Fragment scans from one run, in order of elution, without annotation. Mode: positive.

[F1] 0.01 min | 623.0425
540.0046	100
477.9883	39
558.0167	28
475.9928	21
393.9696	19
455.9877	16
541.0081	12
415.9702	12
413.9737	9
457.9830	8
331.9507	7
351.9570	6
395.9654	5

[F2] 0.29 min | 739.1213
118.0845	100
622.0291	27
101.0582	25
100.0738	9
119.0881	6
623.0228	4

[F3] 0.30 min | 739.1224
118.0850	100
622.0253	28
101.0581	15
119.0883	8
100.0726	7
644.0074	6
623.0269	5

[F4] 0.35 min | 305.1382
136.0374	100
154.0479	54
108.0428	22
137.0391	6
80.0484	2
155.0512	2

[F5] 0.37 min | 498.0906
210.0058	100
228.0161	93
191.9947	58
363.0479	56
154.0483	45
246.0262	44
393.0277	35
345.0360	28
136.0376	27
184.0255	23
148.0046	16
301.0462	16
327.0284	15
110.0584	15
319.0603	15
202.0367	15
198.0047	14
211.0085	12
375.0178	12
166.0162	11
338.9914	10
197.0181	10

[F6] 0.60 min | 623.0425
540.0051	100
477.9879	34
558.0150	30
475.9940	17
455.9858	16
393.9680	15
415.9709	13
413.9738	12
541.0082	12
331.9512	8
351.9569	6
478.9862	6
353.9560	5
457.9781	5
289.9422	4

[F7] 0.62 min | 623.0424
540.0044	100
477.9896	36
558.0177	28
393.9686	23
475.9940	18
455.9855	14
541.0084	11
415.9707	10
413.9776	9
351.9583	7
331.9503	6
457.9794	5
289.9415	5
395.9640	5

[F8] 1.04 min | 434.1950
169.0947	100
201.0673	57
127.0846	45
323.1566	22
392.1813	19
112.0372	18
257.1967	18
151.0861	17
72.0815	16
374.1607	14
240.1661	14
235.0552	13
289.1728	13
291.1807	13
159.0577	12
393.1825	11
306.1270	11
173.0359	11
84.0787	10
266.0973	10
272.1395	10
112.1117	10

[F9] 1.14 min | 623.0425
540.0052	100
477.9874	45
558.0173	27
393.9683	16
455.9861	16
413.9738	15
475.9947	15
331.9519	10
415.9713	10
541.0058	10
351.9590	8
125.9892	6
457.9801	5
289.9441	5

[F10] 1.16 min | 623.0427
540.0057	100
477.9903	36
558.0152	28
475.9928	23
393.9684	19
455.9887	17
415.9708	15
541.0080	13
413.9724	12
331.9519	8
559.0179	6
457.9828	6

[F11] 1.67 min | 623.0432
540.0050	100
477.9900	33
558.0153	31
393.9692	20
475.9929	17
455.9886	17
415.9697	15
541.0075	12
351.9600	8
413.9711	7
331.9523	7
289.9430	6
559.0250	5

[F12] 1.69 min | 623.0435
540.0063	100
477.9884	32
558.0154	31
393.9692	17
455.9887	15
475.9941	15
541.0051	13
413.9768	10
415.9680	10
331.9538	9
478.9926	6

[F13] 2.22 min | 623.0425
540.0049	100
558.0165	35
477.9871	34
475.9957	23
455.9856	18
393.9692	16
415.9722	16
413.9745	13
541.0028	11
331.9506	8
351.9535	7
478.9901	7

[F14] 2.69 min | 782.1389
144.0787	100
161.1070	19
157.0825	12
622.0346	11
145.0836	9
162.1085	5
644.0038	4

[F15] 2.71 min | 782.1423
144.0784	100
161.1048	36
622.0283	24
145.0835	12
157.0844	11
713.0430	6
158.0835	5

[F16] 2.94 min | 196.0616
108.0429	100
80.0490	81
136.0365	48
178.0485	7
109.0458	5
92.0479	4
110.0599	4
81.0515	3
65.0385	3

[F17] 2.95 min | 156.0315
108.0423	100
80.0486	68
150.0519	24
81.0321	22
136.0382	21
146.0572	17
56.9655	12
137.0181	9
132.0427	9
130.9781	7
122.0580	7
72.9351	6
78.0360	6

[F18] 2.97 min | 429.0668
385.0699	100
226.0370	94
252.0155	77
270.0269	64
196.0581	54
208.0257	53
403.0804	49
178.0478	40
386.0723	36
234.0040	33
341.0780	31
367.0611	26
239.0267	25
190.0146	22
404.0883	18
179.0527	14
423.0146	14
288.0331	13
215.1384	13
359.0914	13
253.0142	11
243.0093	10

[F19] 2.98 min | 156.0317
108.0425	100
80.0487	84
150.0542	25
56.9663	20
81.0314	18
122.0575	16
136.0400	15
109.0460	13
130.9801	10
113.9628	9
109.0291	9
146.0585	8
99.0432	8
106.0253	8
145.9863	7

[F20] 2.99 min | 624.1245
622.0284	100
540.0057	12
477.9880	4
558.0137	3
385.0682	3

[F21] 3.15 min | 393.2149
216.0844	100
120.0788	30
297.9865	17
301.1131	17
217.0928	17
167.0786	15

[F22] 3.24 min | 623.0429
540.0048	100
558.0168	29
477.9878	29
393.9688	17
455.9843	16
475.9937	16
415.9715	14
541.0094	13
413.9756	13
331.9539	7
559.0270	6
457.9825	6
478.9929	6
290.9256	6

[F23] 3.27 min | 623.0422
540.0045	100
477.9886	34
558.0167	24
393.9687	17
475.9957	14
455.9855	14
541.0071	13
413.9730	12
415.9721	10
331.9485	6
373.9653	5

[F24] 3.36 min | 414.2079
273.1215	100
138.0889	40
255.1136	34
260.0906	29
274.1248	19
200.0676	16
139.0926	11
277.1157	9
124.0744	9
168.0629	7
256.1130	5
213.1010	5
257.0897	5
278.1250	5
214.0853	4
227.1158	4
123.0678	3
232.0934	3
108.0412	3
199.0854	3
214.1066	3
370.8771	3

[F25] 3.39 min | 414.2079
273.1208	100
260.0881	56
255.1137	49
138.0899	48
200.0689	28
274.1220	16
277.1201	13
275.0955	10
261.0909	9
202.1039	8
257.0953	8
68.0525	8
108.0437	6
124.0753	6
256.0925	6
136.0716	5
310.9149	5
139.0962	5
280.0841	5
306.0308	5
168.0685	5
213.1009	5

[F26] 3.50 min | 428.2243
273.1214	100
255.1108	27
274.1255	15
256.1120	6
291.1330	6
138.0886	5
124.0760	4
227.1155	4
182.0792	3
183.0847	3
275.1241	2
259.1039	2

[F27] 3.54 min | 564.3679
133.0843	100
130.0832	56
70.0646	40
552.2075	40

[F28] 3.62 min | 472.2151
317.1116	100
299.1012	87
300.1047	19
318.1158	18
138.0890	13
281.0899	8
124.0738	7
335.1198	6
182.0792	3
183.0823	3
301.1038	3
319.1134	3

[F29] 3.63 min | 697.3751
470.8594	100

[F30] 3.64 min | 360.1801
357.6726	100
161.0586	68
309.9843	64
95.0820	57
312.1367	56
332.8911	55

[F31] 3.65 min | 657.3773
657.3677	100
654.3420	6
655.3438	4
521.8442	1
388.8103	1
484.7957	1

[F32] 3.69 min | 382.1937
382.1888	100
379.6809	15
290.1423	6
297.1378	6
286.9449	5

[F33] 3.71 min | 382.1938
379.6778	100
380.1674	90
129.1019	77
290.1357	57
294.8953	57

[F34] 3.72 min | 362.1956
87.0432	100
360.6785	86
89.0593	66
320.8997	61
296.9109	51

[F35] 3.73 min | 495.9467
180.0633	100
317.0750	66
299.0644	26
181.0685	16
162.0534	11
318.0804	8
300.0672	6
450.8355	4
484.6555	3
136.0354	3
212.1479	3
401.4218	3
410.1166	3
288.9179	3

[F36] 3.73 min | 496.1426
180.0630	100
162.0526	64
299.0653	62
317.0762	35
281.0524	22
181.0683	12
300.0678	8
318.0809	7
163.0565	4
137.0406	4
136.0396	3
325.0838	3
120.0792	3
249.0834	2

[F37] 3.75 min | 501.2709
498.2532	100
498.7526	40
215.1357	38
319.0739	38
498.1447	36
229.1523	32
409.0176	32
420.8913	27
404.8526	26
370.3767	26
339.0554	25

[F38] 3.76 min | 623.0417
540.0056	100
477.9869	38
558.0153	25
475.9911	22
455.9861	17
393.9712	13
415.9701	12
541.0070	11
413.9766	10
478.9925	8
331.9532	7
457.9832	6
351.9597	5

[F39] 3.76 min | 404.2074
401.7037	100
361.0048	99
159.0924	85
401.2079	84

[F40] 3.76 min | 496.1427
180.0635	100
299.0653	66
162.0532	58
317.0735	37
281.0552	14
300.0659	14
181.0686	12
318.0726	8
136.0383	8
496.1393	4
476.2402	3
207.1133	3
319.0772	3

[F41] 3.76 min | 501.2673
498.7625	100
498.2529	78
499.2496	38
86.0980	36
229.1520	25
319.0755	25
389.1649	25
422.8989	24

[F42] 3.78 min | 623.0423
623.0330	100
540.0052	76
477.9885	36
558.0167	25
393.9693	16
475.9906	14
415.9733	12
455.9889	11
541.0077	10
413.9740	6
351.9584	6
331.9505	5
457.9780	5
478.9863	4

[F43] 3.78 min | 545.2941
542.2745	100
542.7803	54
187.1075	26
467.3394	19

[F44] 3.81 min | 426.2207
424.1583	100
423.2116	92
388.1250	74
232.9329	67
124.0747	55
335.0161	46
365.0196	46
407.0882	46
424.2076	43

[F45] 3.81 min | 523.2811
520.2607	100
521.2641	67
520.7661	43
89.0616	18
423.0662	13
185.1654	12
229.1549	12
509.2026	12
521.0145	11
418.0490	11
136.0778	10

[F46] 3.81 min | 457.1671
421.1380	100
403.1277	67
439.1500	54
422.1421	35
404.1273	19
440.1538	12
441.1494	10
375.1281	10
400.0637	9
360.1404	8
317.1140	7
359.1309	7
180.1005	7
289.1068	5
133.9715	5
134.9243	5
423.1384	5

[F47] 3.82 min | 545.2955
542.7798	100
542.2770	68
133.0859	46
371.2239	37
111.0416	33
481.3183	26

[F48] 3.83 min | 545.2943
542.2784	100
542.7789	66
543.2792	49
89.0600	37
133.0858	21
287.1450	21
449.3096	20
459.2091	19
153.0510	18
438.8756	16
215.1416	15
419.9869	15
331.1648	15

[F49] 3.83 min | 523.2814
133.0830	100
89.0579	57
177.1095	46
521.2720	29
520.2578	29
134.0862	24
520.7578	22
287.1363	19
131.0652	17
261.1214	17
229.1521	15
458.7836	15
86.0950	14
433.2190	14
501.0696	13
154.0793	13
155.0672	13

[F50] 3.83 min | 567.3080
564.7871	100
564.2894	75
89.0583	30
545.2883	29
243.1211	28
177.1080	26
336.2225	26
457.4564	24
133.0831	23
519.1284	23
466.2989	23

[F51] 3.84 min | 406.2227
392.0862	100
374.0764	42
346.0803	4
320.0641	3
391.0913	3
344.8958	2
372.0661	2
239.0488	2

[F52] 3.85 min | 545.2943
542.2764	100
542.7761	67
543.2797	30
133.0848	17
419.2137	13
543.7767	12
227.1732	10
520.2962	10
532.2775	9
290.1522	9
177.1092	9
217.1015	9
541.4690	8
287.1468	8

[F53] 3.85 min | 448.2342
445.7211	100
159.0897	80
284.1604	73
446.7290	65
401.2072	62

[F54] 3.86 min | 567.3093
564.2924	100
339.1643	28
89.0566	24
133.0853	24
565.1719	18
461.1887	17
564.7949	17
111.0422	15
287.1458	15
177.1114	13
411.0619	13
476.1951	13
134.0865	12
277.1259	12

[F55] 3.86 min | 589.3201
586.3026	100
586.8023	50
587.2942	34
89.0587	29
538.5577	28
511.7397	27
375.2002	23

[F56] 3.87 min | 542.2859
133.0836	100
89.0578	67
111.0417	38
199.0963	31
157.0842	28

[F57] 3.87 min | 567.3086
564.2886	100
564.7913	69
89.0581	28
565.2828	28
133.0835	24
339.1644	16
565.7907	9
452.2506	6
177.1109	6
481.2592	6
431.8614	6
229.1517	5
455.8134	5
331.1793	5
175.0946	5

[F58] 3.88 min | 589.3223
586.3109	100
587.3006	53
586.8000	38
89.0592	31
133.0883	25
378.1730	24
345.1485	22
177.1112	20

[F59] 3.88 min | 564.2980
564.2906	100
133.0860	17
87.0413	17
243.1194	14
89.0591	9
349.1771	7
419.2374	7
502.1313	6
403.0717	6

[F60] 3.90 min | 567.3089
564.2883	100
133.0828	50
89.0582	48
564.7960	39
177.1123	28
243.1210	18
565.2945	15
134.0872	14
131.0664	13
111.0444	12
339.1644	12
542.5440	12
349.1847	10
542.2793	10
155.0691	9
195.1206	9
304.1686	9
514.3029	9

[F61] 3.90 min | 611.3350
608.3160	100
608.8173	41
89.0581	28
609.3179	28
133.0831	23
437.2458	13
261.1265	13
265.0681	12
260.1592	11

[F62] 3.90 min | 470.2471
450.1266	100
468.1395	93
432.1142	51
453.8482	48
451.1261	43
467.7225	43
58.9621	37
137.0576	35
327.1495	32

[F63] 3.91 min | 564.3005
89.0579	100
133.0848	56
177.1094	40
375.1915	34
125.0589	31
331.1722	31
421.3800	30
560.7822	26
239.1454	26
99.0435	25
111.0408	25

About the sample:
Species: Homo sapiens
Instrument: maXis
Preparation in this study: Stool extracted overnight at 4 C in 70% methanol with sulfamethoxazole standard, diluted 1:4; Kinetex C18 UPLC, Bruker maxis qTOF, positive mode, data-dependent MS2.
Clinical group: ulcerative colitis
Material: feces
Title: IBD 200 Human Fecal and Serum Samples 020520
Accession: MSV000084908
